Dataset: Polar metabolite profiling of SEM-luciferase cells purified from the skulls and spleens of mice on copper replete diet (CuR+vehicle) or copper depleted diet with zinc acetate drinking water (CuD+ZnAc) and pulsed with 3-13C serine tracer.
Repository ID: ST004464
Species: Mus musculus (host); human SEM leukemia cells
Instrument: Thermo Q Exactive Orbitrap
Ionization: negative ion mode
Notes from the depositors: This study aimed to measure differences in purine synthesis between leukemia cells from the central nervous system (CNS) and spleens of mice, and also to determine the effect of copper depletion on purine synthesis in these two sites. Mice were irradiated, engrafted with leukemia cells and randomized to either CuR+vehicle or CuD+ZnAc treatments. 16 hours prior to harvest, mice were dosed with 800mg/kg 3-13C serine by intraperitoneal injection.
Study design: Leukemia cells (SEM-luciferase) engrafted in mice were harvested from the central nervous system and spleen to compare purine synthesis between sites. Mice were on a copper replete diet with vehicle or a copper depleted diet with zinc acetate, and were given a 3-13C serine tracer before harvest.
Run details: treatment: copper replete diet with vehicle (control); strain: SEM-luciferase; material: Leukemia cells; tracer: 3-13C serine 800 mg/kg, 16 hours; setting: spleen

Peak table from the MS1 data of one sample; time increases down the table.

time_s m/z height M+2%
813 151.040 1.1e5 -
814 284.042 8.1e5 -
814 217.036 2.7e5 -
814 328.049 2.3e5 -
814 213.065 1.8e5 -
814 716.038 1.5e5 -
814 438.938 1.2e5 -
814 235.046 1.1e5 -
815 418.031 9.1e5 -
815 196.062 5.4e5 -
815 258.062 1.5e5 -
815 214.072 1.1e5 -
815 570.999 1.1e5 -
816 342.045 3.1e6 -
816 110.025 3.1e6 -
816 111.009 2.9e6 -
816 172.062 1.2e6 -
816 275.041 1.0e6 -
816 663.118 1.0e6 -
816 128.528 8.5e5 -
816 641.135 7.8e5 -
816 364.027 4.6e5 -
816 685.102 4.2e5 -
816 137.533 3.9e5 -
816 358.020 3.2e5 -
816 102.056 2.3e5 -
816 209.010 1.7e5 -
816 80.017 1.6e5 -
816 716.947 1.5e5 -
816 233.031 1.3e5 -
816 198.041 1.3e5 -
816 761.087 1.2e5 -
816 150.522 1.2e5 -
816 504.082 1.2e5 -
816 193.015 1.1e5 -
818 146.046 1.5e6 -
818 424.037 6.4e5 -
818 197.010 3.3e5 -
818 502.015 2.9e5 -
818 533.079 2.4e5 -
818 516.949 2.2e5 -
818 423.041 1.9e5 -
818 707.079 1.3e5 -
818 329.993 1.3e5 -
818 225.041 1.3e5 -
819 155.000 9.1e5 -
819 227.020 5.0e5 -
819 320.048 3.7e5 -
819 440.011 2.9e5 -
819 245.031 2.8e5 -
819 321.047 2.4e5 -
819 166.999 1.3e5 -
819 285.045 1.2e5 -
819 96.985 1.1e5 -
821 154.051 1.8e5 -
822 331.032 4.1e5 -
822 479.069 3.0e5 -
822 261.062 1.5e5 -
823 433.064 1.7e5 -
823 273.062 1.6e5 -
823 291.073 1.3e5 -
823 386.009 1.3e5 -
825 273.026 3.2e5 -
825 151.052 1.2e5 -
826 175.032 1.6e5 -
826 153.991 1.4e5 -
828 145.099 1.6e6 -
828 117.020 1.5e6 -
829 96.970 2.2e6 -
829 153.113 2.5e5 -
829 125.900 2.3e5 -
830 210.973 3.0e5 -
830 175.033 1.8e5 -
834 259.010 2.8e5 -
834 197.978 2.6e5 -
834 175.017 1.9e5 -
834 198.000 1.3e5 -
834 155.035 1.1e5 -
835 226.997 4.8e5 -
835 125.900 1.9e5 -
836 271.010 1.4e5 -
839 151.040 1.1e5 -
840 111.009 1.9e6 -
840 215.003 2.7e5 -
840 126.056 1.3e5 -
841 96.960 1.2e6 -
841 112.988 6.4e5 -
841 333.047 4.1e5 -
841 285.026 3.3e5 -
841 125.900 2.1e5 -
841 319.014 1.8e5 -
841 396.997 1.6e5 -
842 531.977 2.5e5 -
845 203.057 2.3e5 -
845 349.043 1.7e5 -
846 153.991 1.1e5 -
847 562.973 1.8e5 -
847 335.009 1.2e5 -
848 154.004 1.2e5 -
849 541.069 1.5e5 -
